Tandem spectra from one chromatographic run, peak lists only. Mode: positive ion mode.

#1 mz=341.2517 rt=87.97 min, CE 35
121.0952: 4% | 135.1222: 5% | 149.1160: 3% | 157.0410: 3% |
173.0318: 3% | 183.1288: 2% | 187.0890: 2% | 247.2763: 8% |
299.2014: 4% | 323.2932: 100%

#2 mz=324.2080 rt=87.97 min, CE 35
212.1909: 3% | 268.1505: 100%

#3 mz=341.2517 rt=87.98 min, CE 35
109.0136: 4% | 249.2899: 3% | 301.1418: 5% | 307.3454: 9% |
324.3517: 22% | 325.3828: 100%

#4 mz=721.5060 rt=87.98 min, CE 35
431.4337: 76% | 443.4384: 66% | 537.3566: 55% | 662.5124: 69% |
667.5056: 51% | 675.2255: 100% | 677.7897: 55% | 689.5516: 89% |
694.4167: 55% | 703.8217: 92%

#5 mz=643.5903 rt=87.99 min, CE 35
527.5939: 43% | 529.4218: 53% | 541.4766: 31% | 575.2802: 41% |
585.5616: 33% | 599.2198: 55% | 607.2897: 37% | 615.5276: 31% |
624.4179: 89% | 627.5049: 100%

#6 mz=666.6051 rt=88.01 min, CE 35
224.9879: 22% | 311.3732: 19% | 465.6757: 23% | 591.4527: 19% |
607.4780: 29% | 629.7732: 32% | 635.6035: 24% | 643.0896: 20% |
648.6245: 41% | 649.6101: 100%

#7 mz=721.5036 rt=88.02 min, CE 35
278.8606: 25% | 473.3781: 38% | 479.2656: 40% | 501.2701: 33% |
579.5810: 65% | 672.7331: 48% | 689.2358: 31% | 701.2005: 51% |
702.6823: 75% | 703.4722: 100%

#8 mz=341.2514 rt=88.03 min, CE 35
108.9915: 3% | 123.0173: 4% | 137.1523: 3% | 247.2243: 4% |
249.2340: 3% | 301.2288: 7% | 307.3511: 8% | 315.2915: 4% |
324.6579: 42% | 325.3747: 100%

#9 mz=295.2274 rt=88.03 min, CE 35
109.1407: 2% | 123.0657: 2% | 139.1359: 2% | 183.0780: 3% |
197.2173: 6% | 239.1878: 10% | 255.1987: 2% | 261.2885: 6% |
279.2876: 100% | 281.2099: 13%

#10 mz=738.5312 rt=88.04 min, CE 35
255.1658: 27% | 311.1694: 29% | 472.2557: 27% | 592.7595: 32% |
597.8166: 91% | 658.2308: 80% | 702.5135: 43% | 714.6052: 25% |
720.2575: 100% | 729.5383: 41%

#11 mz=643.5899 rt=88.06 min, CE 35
356.2128: 89% | 451.3996: 43% | 532.3101: 46% | 534.2741: 46% |
567.5024: 43% | 594.5571: 60% | 608.4725: 49% | 625.4369: 52% |
626.2681: 100% | 634.9989: 58%

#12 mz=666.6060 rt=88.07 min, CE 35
311.2934: 30% | 462.2484: 40% | 571.8627: 34% | 622.3244: 61% |
625.4939: 40% | 634.5148: 28% | 637.7592: 29% | 648.3358: 58% |
649.1883: 100% | 653.9447: 40%

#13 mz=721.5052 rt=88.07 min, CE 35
297.7593: 42% | 319.3834: 53% | 357.2985: 49% | 501.2839: 49% |
564.5436: 85% | 647.1696: 77% | 666.3283: 77% | 697.6273: 61% |
704.9892: 50% | 706.6940: 100%

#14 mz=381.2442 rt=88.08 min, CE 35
268.0591: 2% | 321.1131: 4% | 340.0573: 9% | 363.3095: 100%

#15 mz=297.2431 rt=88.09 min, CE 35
197.0519: 6% | 219.1787: 2% | 233.2198: 4% | 237.2488: 6% |
239.2017: 8% | 243.2786: 2% | 251.2219: 5% | 256.0361: 2% |
279.1660: 100% | 281.1935: 9%

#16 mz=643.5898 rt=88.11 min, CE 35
243.2798: 23% | 397.2954: 27% | 597.1290: 99% | 599.5088: 23% |
601.2324: 34% | 602.2656: 40% | 625.2264: 100% | 626.0246: 23% |
629.4650: 24% | 631.1746: 22%

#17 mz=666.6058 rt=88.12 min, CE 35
254.7755: 24% | 282.9000: 31% | 511.8306: 28% | 534.4491: 23% |
565.4307: 24% | 585.8102: 25% | 620.8172: 49% | 634.3029: 26% |
643.3763: 100% | 648.5184: 39%

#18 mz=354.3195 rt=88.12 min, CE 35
129.0358: 2% | 295.2795: 8% | 313.2859: 100% | 331.0776: 51% |
336.3348: 8%

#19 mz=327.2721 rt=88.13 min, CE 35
128.9407: 8% | 227.0805: 4% | 228.0691: 6% | 249.2749: 5% |
250.1899: 9% | 282.2986: 6% | 292.3328: 5% | 297.3149: 6% |
309.2537: 50% | 310.3178: 100%

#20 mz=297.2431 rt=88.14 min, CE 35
197.2166: 5% | 233.1739: 4% | 237.2591: 9% | 239.1626: 9% |
251.1387: 7% | 261.1872: 4% | 269.1710: 4% | 276.3208: 3% |
279.1804: 100% | 281.0933: 17%

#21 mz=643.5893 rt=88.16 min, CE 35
223.1033: 49% | 310.0945: 36% | 327.0731: 41% | 416.2997: 53% |
473.9053: 39% | 555.6696: 54% | 556.3513: 36% | 608.8923: 48% |
614.8406: 100% | 627.2138: 100%

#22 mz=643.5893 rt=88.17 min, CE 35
431.0408: 21% | 491.2207: 19% | 546.7872: 12% | 578.1459: 14% |
592.8127: 23% | 598.0610: 31% | 600.2515: 11% | 626.4423: 100% |
627.3231: 16% | 635.4542: 12%

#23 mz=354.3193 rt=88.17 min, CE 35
295.2708: 5% | 313.2947: 100% | 331.1630: 60% | 336.1597: 6%

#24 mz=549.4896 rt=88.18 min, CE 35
237.1229: 10% | 239.1369: 25% | 255.1165: 11% | 257.2639: 13% |
313.2302: 12% | 393.7284: 9% | 503.1629: 14% | 508.5945: 7% |
525.6147: 8% | 531.2842: 100%

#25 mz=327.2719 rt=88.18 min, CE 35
128.9556: 5% | 143.0232: 4% | 213.1688: 5% | 214.2152: 6% |
228.1389: 6% | 279.2066: 4% | 292.3097: 3% | 297.2616: 5% |
309.2327: 43% | 310.2986: 100%

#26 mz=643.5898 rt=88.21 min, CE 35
488.4041: 8% | 489.2428: 12% | 494.7579: 15% | 542.0682: 14% |
554.7424: 7% | 567.3146: 7% | 597.9443: 13% | 612.0541: 9% |
619.3196: 9% | 626.3940: 100%

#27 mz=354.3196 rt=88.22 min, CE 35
295.2762: 6% | 313.2952: 100% | 330.3964: 2% | 331.0589: 52% |
336.2861: 8%

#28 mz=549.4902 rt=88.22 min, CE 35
222.1326: 15% | 239.2367: 30% | 341.2628: 11% | 434.4479: 11% |
462.2660: 10% | 502.1274: 14% | 528.2143: 10% | 530.8185: 49% |
531.5632: 100% | 532.2819: 12%

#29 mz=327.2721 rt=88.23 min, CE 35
129.0379: 5% | 213.1829: 6% | 227.1885: 8% | 234.1616: 5% |
249.2981: 8% | 250.1695: 5% | 291.1281: 5% | 297.2397: 6% |
309.3184: 57% | 310.2511: 100%

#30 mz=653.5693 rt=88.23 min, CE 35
187.0235: 3% | 205.0431: 4% | 229.2320: 3% | 355.2194: 4% |
383.4587: 11% | 389.4344: 10% | 402.1801: 3% | 407.0009: 6% |
483.7476: 4% | 635.6644: 100%

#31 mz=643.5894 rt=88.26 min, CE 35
385.7244: 20% | 459.2217: 17% | 573.2973: 30% | 587.1851: 22% |
592.0433: 25% | 598.4241: 20% | 613.4521: 18% | 620.8282: 23% |
626.3508: 100% | 630.4741: 19%

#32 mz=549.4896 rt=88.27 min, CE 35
239.1771: 35% | 255.1480: 17% | 269.0812: 20% | 298.2630: 25% |
311.2775: 23% | 503.3868: 22% | 505.3013: 22% | 525.7377: 23% |
530.9258: 100% | 532.0135: 28%

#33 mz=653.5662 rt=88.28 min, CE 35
265.2531: 5% | 322.9140: 5% | 383.3917: 20% | 439.1721: 7% |
565.0567: 5% | 599.6109: 7% | 604.8357: 5% | 619.7685: 4% |
635.5482: 100% | 636.4299: 11%

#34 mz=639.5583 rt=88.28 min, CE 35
371.3711: 20% | 387.2775: 12% | 389.4568: 39% | 405.0824: 11% |
407.0796: 37% | 525.3619: 14% | 611.6349: 27% | 620.8329: 26% |
621.5800: 100% | 630.9412: 10%

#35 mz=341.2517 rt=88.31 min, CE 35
121.0816: 3% | 135.1088: 2% | 173.0773: 2% | 247.2911: 5% |
299.3544: 3% | 305.3041: 3% | 323.3734: 100%

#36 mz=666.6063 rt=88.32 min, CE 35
294.0937: 62% | 448.7977: 47% | 465.5060: 23% | 479.2769: 33% |
481.2797: 38% | 528.2742: 38% | 608.7383: 28% | 610.4412: 23% |
623.4545: 100% | 649.3132: 60%

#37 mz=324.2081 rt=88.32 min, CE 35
212.1006: 3% | 268.1467: 100%

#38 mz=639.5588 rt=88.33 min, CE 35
245.1212: 9% | 371.2587: 33% | 387.0748: 21% | 389.3618: 100% |
406.8055: 43% | 598.2554: 11% | 604.6328: 11% | 611.7391: 30% |
621.4321: 55% | 622.0500: 26%

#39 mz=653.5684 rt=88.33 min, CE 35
201.2296: 4% | 333.2556: 3% | 355.3151: 3% | 369.3752: 3% |
383.3107: 13% | 401.4548: 5% | 635.5245: 100% | 636.4312: 4%

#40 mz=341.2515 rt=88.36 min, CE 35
121.0217: 3% | 135.1302: 3% | 149.1075: 2% | 157.0279: 3% |
173.0791: 2% | 183.0931: 2% | 247.2704: 5% | 299.2338: 2% |
305.2246: 4% | 323.2798: 100%

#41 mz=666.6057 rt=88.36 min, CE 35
279.3074: 22% | 479.5469: 20% | 495.5070: 22% | 608.2657: 25% |
621.1939: 26% | 622.0104: 24% | 631.6942: 43% | 648.9642: 100% |
649.9000: 81% | 660.2931: 23%

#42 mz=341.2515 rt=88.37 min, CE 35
109.0583: 2% | 249.1877: 2% | 301.2664: 3% | 301.9489: 3% |
307.2817: 5% | 324.2619: 24% | 325.3483: 100%

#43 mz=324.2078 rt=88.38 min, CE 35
212.0836: 5% | 268.2435: 100%

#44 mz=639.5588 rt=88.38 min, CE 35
287.2025: 8% | 369.3472: 9% | 371.3934: 25% | 389.2755: 49% |
407.1848: 20% | 439.4852: 8% | 603.3596: 11% | 608.0846: 9% |
611.6365: 27% | 621.3902: 100%

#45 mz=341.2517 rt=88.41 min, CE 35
135.0435: 2% | 187.0341: 2% | 305.3245: 4% | 323.2632: 100%

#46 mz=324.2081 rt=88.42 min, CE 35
212.1660: 4% | 268.1109: 100%

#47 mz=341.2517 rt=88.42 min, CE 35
108.9869: 3% | 123.0438: 2% | 175.0455: 2% | 249.1976: 3% |
297.1262: 2% | 301.3524: 4% | 307.3220: 7% | 315.3498: 3% |
324.2965: 20% | 325.3011: 100%

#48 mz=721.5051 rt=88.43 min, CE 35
363.4144: 10% | 387.3477: 12% | 395.8083: 20% | 519.0238: 11% |
613.5632: 13% | 637.0472: 27% | 640.4885: 15% | 685.3185: 15% |
694.5969: 19% | 703.5462: 100%

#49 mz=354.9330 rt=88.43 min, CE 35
295.2546: 5% | 313.2319: 100% | 314.2653: 8% | 326.3782: 6% |
331.0587: 46% | 332.0964: 4% | 336.2896: 8% | 337.3417: 5%

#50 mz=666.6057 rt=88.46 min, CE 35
248.2330: 30% | 464.4464: 31% | 521.4832: 26% | 552.4884: 24% |
558.5638: 23% | 570.0612: 26% | 579.3702: 33% | 624.8759: 100% |
648.5444: 67% | 649.4077: 55%

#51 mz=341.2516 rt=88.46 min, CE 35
109.0089: 3% | 123.0414: 4% | 175.0352: 3% | 297.1699: 2% |
301.2205: 4% | 325.2518: 100%

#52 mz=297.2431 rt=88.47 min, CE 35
197.0181: 5% | 233.1569: 6% | 237.2483: 4% | 239.1193: 6% |
243.2442: 6% | 251.2366: 4% | 255.2207: 3% | 261.2790: 4% |
279.2123: 100% | 281.0433: 9%

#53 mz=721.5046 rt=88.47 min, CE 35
255.2533: 24% | 263.1045: 23% | 483.1460: 24% | 487.3224: 24% |
576.8637: 42% | 585.2916: 32% | 621.7435: 30% | 661.4092: 40% |
698.3603: 59% | 703.1981: 100%

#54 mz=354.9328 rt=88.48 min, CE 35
267.0754: 3% | 295.3185: 5% | 313.2339: 100% | 314.1182: 8% |
331.0684: 44% | 332.1592: 5% | 336.3467: 6% | 337.2464: 5%

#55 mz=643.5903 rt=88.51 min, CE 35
285.3393: 16% | 368.2858: 13% | 370.7194: 17% | 445.1584: 21% |
459.6553: 19% | 475.4612: 23% | 565.2443: 16% | 599.4578: 32% |
605.1187: 38% | 625.3549: 100%

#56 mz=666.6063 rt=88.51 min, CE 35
290.8622: 15% | 357.0198: 14% | 474.3253: 26% | 490.9980: 14% |
568.6489: 13% | 617.6265: 13% | 620.2691: 20% | 625.0616: 17% |
637.8510: 17% | 648.7220: 100%

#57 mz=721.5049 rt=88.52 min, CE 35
409.0502: 42% | 431.2542: 45% | 439.2538: 33% | 470.5103: 25% |
595.6247: 53% | 635.6383: 31% | 680.0281: 56% | 688.4240: 42% |
703.0561: 100% | 703.7428: 39%

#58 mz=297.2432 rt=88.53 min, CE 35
108.9725: 4% | 183.0654: 6% | 197.1382: 5% | 233.2596: 8% |
237.0513: 6% | 239.2206: 7% | 251.2529: 8% | 261.2079: 3% |
279.2802: 100% | 281.1702: 8%

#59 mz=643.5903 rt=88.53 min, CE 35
432.4320: 60% | 547.7385: 78% | 553.2680: 38% | 578.6965: 44% |
596.3261: 49% | 599.3625: 100% | 618.0469: 44% | 626.6553: 86% |
627.8978: 84% | 636.3453: 42%

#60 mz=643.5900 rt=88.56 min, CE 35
276.1165: 16% | 335.3281: 19% | 425.6887: 22% | 477.5729: 18% |
537.0522: 16% | 583.2403: 15% | 608.4525: 30% | 613.5630: 36% |
621.1910: 19% | 625.3799: 100%

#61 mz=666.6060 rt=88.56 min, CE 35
277.8915: 18% | 290.2417: 23% | 298.2788: 21% | 551.6249: 31% |
568.5850: 18% | 608.4655: 21% | 620.2133: 18% | 629.0897: 42% |
648.1608: 100% | 648.9370: 32%

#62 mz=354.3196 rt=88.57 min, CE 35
295.2516: 6% | 313.1850: 100% | 331.0457: 50% | 336.3220: 5%

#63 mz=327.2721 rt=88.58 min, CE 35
129.0650: 4% | 213.1413: 4% | 216.0901: 4% | 228.1531: 6% |
250.1990: 7% | 282.1362: 5% | 292.2409: 4% | 297.2166: 6% |
309.2363: 30% | 310.2248: 100%

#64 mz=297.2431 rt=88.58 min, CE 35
183.1380: 3% | 197.1785: 4% | 233.2701: 4% | 237.2510: 8% |
239.1684: 6% | 251.2503: 3% | 256.1026: 4% | 261.2715: 6% |
279.2856: 100% | 281.2281: 7%

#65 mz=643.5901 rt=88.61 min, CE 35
302.1615: 27% | 336.3293: 18% | 419.0103: 22% | 430.1230: 18% |
499.4130: 17% | 582.1783: 16% | 619.5854: 35% | 625.2866: 100% |
626.3858: 54% | 634.5894: 17%

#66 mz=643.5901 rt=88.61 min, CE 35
411.3468: 17% | 541.4713: 18% | 563.2986: 19% | 580.1396: 18% |
595.5504: 34% | 598.1547: 47% | 608.7065: 34% | 626.0922: 100% |
626.7722: 28% | 627.4642: 66%

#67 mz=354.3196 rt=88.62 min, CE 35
295.1854: 6% | 313.2318: 100% | 331.0700: 44% | 336.3173: 13%

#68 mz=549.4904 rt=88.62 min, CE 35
219.1872: 52% | 237.1242: 31% | 239.2081: 96% | 257.0715: 36% |
313.2484: 34% | 463.2361: 26% | 503.3502: 34% | 505.4709: 22% |
507.5660: 22% | 531.0750: 100%

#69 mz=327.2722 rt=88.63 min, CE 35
128.9826: 7% | 213.1910: 4% | 214.1754: 5% | 249.2325: 6% |
250.2336: 5% | 282.3102: 8% | 297.2426: 6% | 300.2778: 5% |
309.2985: 50% | 310.2944: 100%

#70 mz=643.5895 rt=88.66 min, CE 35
262.7613: 47% | 319.1074: 66% | 357.1046: 47% | 500.2888: 80% |
564.3632: 52% | 599.0405: 83% | 602.9188: 100% | 609.1306: 82% |
626.5942: 55% | 635.6455: 61%

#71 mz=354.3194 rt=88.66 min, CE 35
295.2250: 6% | 313.2255: 100% | 331.1067: 55% | 336.3927: 6%

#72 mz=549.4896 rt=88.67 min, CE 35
236.9430: 16% | 309.2896: 35% | 311.0601: 20% | 330.7479: 23% |
449.3712: 21% | 503.7927: 19% | 526.6339: 23% | 530.6398: 45% |
531.4637: 100% | 539.7578: 19%

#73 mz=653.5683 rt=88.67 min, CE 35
201.0806: 5% | 355.4168: 5% | 373.2018: 4% | 383.3765: 16% |
389.4097: 4% | 401.2574: 8% | 403.4707: 4% | 611.5613: 4% |
622.2933: 5% | 635.6343: 100%

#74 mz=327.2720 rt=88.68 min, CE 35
109.0774: 3% | 129.0211: 4% | 214.1274: 4% | 250.1960: 6% |
267.8638: 4% | 282.2741: 7% | 292.3318: 4% | 297.3012: 8% |
309.2370: 36% | 310.2122: 100%

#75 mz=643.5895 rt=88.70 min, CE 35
459.0312: 17% | 473.5491: 23% | 556.3867: 19% | 583.3751: 18% |
587.6506: 17% | 595.4805: 22% | 599.3826: 28% | 602.2984: 46% |
615.6797: 22% | 626.8026: 100%

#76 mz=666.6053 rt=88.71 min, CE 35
484.1505: 13% | 527.4598: 18% | 604.1047: 13% | 631.9941: 25% |
637.4859: 13% | 644.4545: 13% | 649.0024: 13% | 649.7827: 100% |
650.5291: 26% | 656.9667: 23%

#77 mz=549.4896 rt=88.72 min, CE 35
237.0301: 25% | 296.2729: 29% | 309.2944: 27% | 421.4386: 21% |
450.4302: 19% | 475.2430: 15% | 503.2675: 29% | 507.8972: 21% |
531.5748: 100% | 540.6851: 16%

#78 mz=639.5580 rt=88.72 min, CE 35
369.3726: 19% | 371.2881: 15% | 387.1016: 30% | 389.3947: 66% |
406.9322: 14% | 593.3239: 21% | 598.4450: 11% | 607.3961: 11% |
611.3359: 16% | 621.4786: 100%

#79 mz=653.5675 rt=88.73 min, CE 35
285.3024: 3% | 323.3787: 3% | 355.2894: 7% | 369.1569: 3% |
406.8792: 4% | 443.3943: 4% | 610.0670: 3% | 634.9799: 5% |
635.7151: 100% | 636.6545: 6%

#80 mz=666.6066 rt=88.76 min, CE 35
410.4551: 19% | 471.8184: 13% | 495.7604: 12% | 526.3615: 21% |
539.2360: 14% | 609.5339: 13% | 621.5142: 15% | 622.6771: 14% |
648.7574: 20% | 649.5792: 100%

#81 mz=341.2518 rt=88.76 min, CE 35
157.0082: 2% | 187.1382: 2% | 247.2036: 4% | 305.3178: 3% |
323.2682: 100%

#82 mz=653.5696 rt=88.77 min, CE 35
214.9870: 3% | 333.2698: 4% | 383.3911: 14% | 387.2073: 3% |
401.0234: 5% | 406.8553: 9% | 443.3677: 4% | 607.5724: 3% |
609.4589: 3% | 635.6312: 100%

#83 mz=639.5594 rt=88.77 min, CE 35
371.4487: 25% | 387.2418: 14% | 389.3046: 74% | 406.3104: 15% |
407.0580: 20% | 513.5599: 10% | 611.6732: 41% | 621.3914: 100% |
622.4384: 16% | 630.9515: 12%

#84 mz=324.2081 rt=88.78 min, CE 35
212.0925: 3% | 268.2118: 100%

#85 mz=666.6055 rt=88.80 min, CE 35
283.3351: 7% | 345.2180: 9% | 347.2461: 9% | 385.3695: 10% |
445.3531: 7% | 531.3796: 8% | 591.9955: 7% | 644.9937: 6% |
649.4418: 100% | 657.7648: 9%

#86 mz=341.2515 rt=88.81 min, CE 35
120.9957: 2% | 135.1081: 3% | 157.0237: 4% | 173.0241: 2% |
187.0866: 2% | 247.2349: 3% | 299.2054: 2% | 305.3463: 3% |
323.2731: 100%

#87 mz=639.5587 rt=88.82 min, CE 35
389.3583: 56% | 403.3027: 6% | 406.7126: 15% | 410.4286: 4% |
581.4737: 7% | 597.9379: 6% | 599.2768: 5% | 611.9096: 5% |
621.4882: 100% | 622.3756: 9%

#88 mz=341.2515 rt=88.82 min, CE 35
109.0743: 3% | 122.9746: 2% | 175.1122: 2% | 247.2266: 4% |
249.1240: 3% | 301.3309: 2% | 307.3500: 5% | 315.3909: 5% |
325.3150: 100%

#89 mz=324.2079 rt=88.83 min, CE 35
212.1276: 4% | 268.1347: 100%

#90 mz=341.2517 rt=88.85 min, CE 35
121.0488: 3% | 157.0945: 3% | 173.0175: 2% | 247.3028: 3% |
305.2274: 4% | 323.3149: 100%

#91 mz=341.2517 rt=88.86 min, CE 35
120.9847: 2% | 137.0860: 3% | 301.1731: 3% | 307.1706: 8% |
325.3056: 100%

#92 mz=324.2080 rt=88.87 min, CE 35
212.1931: 3% | 268.1206: 100%

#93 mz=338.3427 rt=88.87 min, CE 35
135.1311: 4% | 149.1158: 4% | 226.2093: 5% | 240.2474: 5% |
254.3026: 6% | 282.2914: 7% | 296.8418: 6% | 303.2810: 72% |
320.3262: 14% | 321.3052: 100%

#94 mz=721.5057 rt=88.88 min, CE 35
339.3608: 38% | 363.0039: 63% | 533.3842: 35% | 660.3825: 38% |
675.7740: 47% | 680.0761: 59% | 684.4560: 35% | 703.6588: 100% |
707.9314: 83% | 713.9516: 89%

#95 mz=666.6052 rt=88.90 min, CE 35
313.1472: 11% | 399.7667: 11% | 490.3718: 11% | 530.5064: 15% |
605.6758: 8% | 618.2221: 14% | 648.3488: 100% | 649.3870: 86% |
651.4268: 10% | 654.2152: 18%

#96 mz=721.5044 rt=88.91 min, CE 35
440.8190: 18% | 461.2659: 20% | 501.7122: 24% | 653.1731: 18% |
657.9274: 20% | 670.5337: 18% | 673.5275: 24% | 677.7629: 22% |
702.8898: 100% | 703.8104: 85%

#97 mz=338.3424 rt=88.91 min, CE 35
163.1363: 5% | 170.0526: 7% | 212.1657: 6% | 226.1449: 8% |
254.3123: 7% | 268.2937: 10% | 282.2870: 5% | 296.8895: 7% |
320.2883: 20% | 321.2993: 100%

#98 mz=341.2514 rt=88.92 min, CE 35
123.0458: 2% | 175.1403: 4% | 249.2365: 4% | 301.3127: 5% |
325.3780: 100%

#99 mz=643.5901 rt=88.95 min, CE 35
274.7898: 33% | 355.3132: 32% | 372.0248: 29% | 471.2517: 31% |
473.1383: 33% | 514.3096: 44% | 585.7986: 31% | 603.7706: 31% |
625.4588: 100% | 626.4751: 52%

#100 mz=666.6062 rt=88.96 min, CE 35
509.3416: 13% | 523.4809: 14% | 579.3329: 11% | 620.2698: 11% |
624.7730: 11% | 642.8246: 12% | 648.4599: 100% | 649.4576: 62% |
650.1554: 9% | 657.3300: 14%

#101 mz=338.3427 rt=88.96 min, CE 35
149.0090: 6% | 163.1619: 5% | 198.1645: 6% | 212.0455: 6% |
226.2673: 8% | 240.1922: 8% | 268.2958: 6% | 303.3181: 77% |
320.2584: 22% | 321.3094: 100%

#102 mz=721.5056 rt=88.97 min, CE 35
334.2994: 26% | 480.0820: 32% | 536.5290: 25% | 589.8677: 29% |
596.9503: 18% | 599.5660: 24% | 619.1042: 27% | 675.4290: 19% |
690.6559: 52% | 702.6240: 100%

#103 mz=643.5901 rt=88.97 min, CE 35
306.9650: 19% | 371.9844: 30% | 460.3746: 33% | 559.5516: 23% |
565.7330: 19% | 592.4133: 36% | 604.1036: 20% | 624.9644: 28% |
627.5010: 100% | 628.5454: 39%

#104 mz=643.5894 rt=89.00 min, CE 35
326.1794: 23% | 371.0626: 20% | 471.2748: 20% | 561.1160: 19% |
565.0471: 19% | 584.4785: 24% | 603.4132: 21% | 625.1868: 100% |
626.0583: 41% | 626.7748: 37%

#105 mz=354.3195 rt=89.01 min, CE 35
295.1752: 6% | 313.2401: 100% | 331.1679: 48% | 336.2482: 6%

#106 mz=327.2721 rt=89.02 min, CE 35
128.9154: 6% | 213.1971: 5% | 214.1235: 4% | 228.1404: 5% |
249.1953: 7% | 250.2811: 6% | 282.3340: 5% | 297.2408: 5% |
309.2195: 29% | 310.1945: 100%

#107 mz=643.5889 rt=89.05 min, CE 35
303.0399: 19% | 311.1386: 20% | 411.1290: 16% | 443.1859: 16% |
503.1152: 22% | 535.9346: 23% | 624.4925: 16% | 625.5511: 100% |
626.5084: 32% | 633.1577: 18%

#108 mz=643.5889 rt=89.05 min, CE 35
269.2518: 18% | 448.4825: 32% | 461.6510: 28% | 544.8554: 19% |
549.3891: 22% | 576.0610: 33% | 603.0236: 21% | 625.7339: 19% |
626.3456: 100% | 627.5356: 42%

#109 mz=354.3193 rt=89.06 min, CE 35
295.2937: 7% | 313.2888: 100% | 331.1216: 50% | 336.2533: 10%

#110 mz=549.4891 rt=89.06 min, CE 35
177.2296: 19% | 239.1500: 61% | 281.0176: 15% | 469.3920: 24% |
507.0997: 21% | 508.5444: 34% | 526.2872: 38% | 528.4658: 38% |
530.7263: 18% | 531.4493: 100%

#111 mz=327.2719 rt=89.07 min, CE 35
111.0137: 3% | 129.0880: 4% | 213.1465: 4% | 214.1667: 4% |
227.1770: 5% | 250.2300: 5% | 292.3225: 6% | 297.3633: 5% |
309.2413: 41% | 310.2919: 100%

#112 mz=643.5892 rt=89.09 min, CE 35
456.4926: 19% | 523.2556: 51% | 554.4756: 34% | 577.2966: 29% |
610.2789: 16% | 615.4691: 18% | 626.0777: 100% | 627.2507: 30% |
628.0053: 55% | 634.8348: 24%

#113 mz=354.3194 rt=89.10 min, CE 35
128.9674: 2% | 295.3274: 7% | 313.2908: 100% | 331.1598: 46% |
336.3359: 8%

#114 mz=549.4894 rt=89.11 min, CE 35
239.0583: 62% | 255.0961: 26% | 269.0484: 23% | 313.3185: 29% |
332.1779: 19% | 489.2213: 22% | 490.6898: 26% | 531.2766: 100% |
532.1331: 20% | 539.8526: 22%

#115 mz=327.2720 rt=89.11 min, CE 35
128.9766: 4% | 213.1894: 4% | 214.0847: 4% | 250.1933: 5% |
279.2964: 5% | 282.3461: 4% | 292.2472: 5% | 297.3293: 9% |
309.3109: 34% | 310.2487: 100%

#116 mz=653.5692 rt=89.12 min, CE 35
229.2372: 4% | 265.1844: 5% | 333.3983: 3% | 383.2664: 21% |
389.4424: 6% | 401.2876: 7% | 609.5658: 2% | 617.1777: 6% |
635.5617: 100% | 636.3572: 3%

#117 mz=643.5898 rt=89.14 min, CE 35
372.3245: 11% | 407.2387: 14% | 474.4086: 28% | 488.3175: 26% |
515.2787: 22% | 571.4896: 14% | 600.4810: 27% | 603.0528: 26% |
612.8459: 17% | 626.4115: 100%

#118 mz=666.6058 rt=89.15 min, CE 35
311.2261: 25% | 357.2805: 15% | 415.4110: 16% | 425.4233: 22% |
479.1780: 13% | 580.3859: 18% | 618.4775: 17% | 623.5123: 18% |
649.5254: 100% | 650.2336: 17%

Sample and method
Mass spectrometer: LTQ-FT (Thermo Fisher Scientific)
This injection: a blank or control run
Study: LC-MS analysis of parsley
Repository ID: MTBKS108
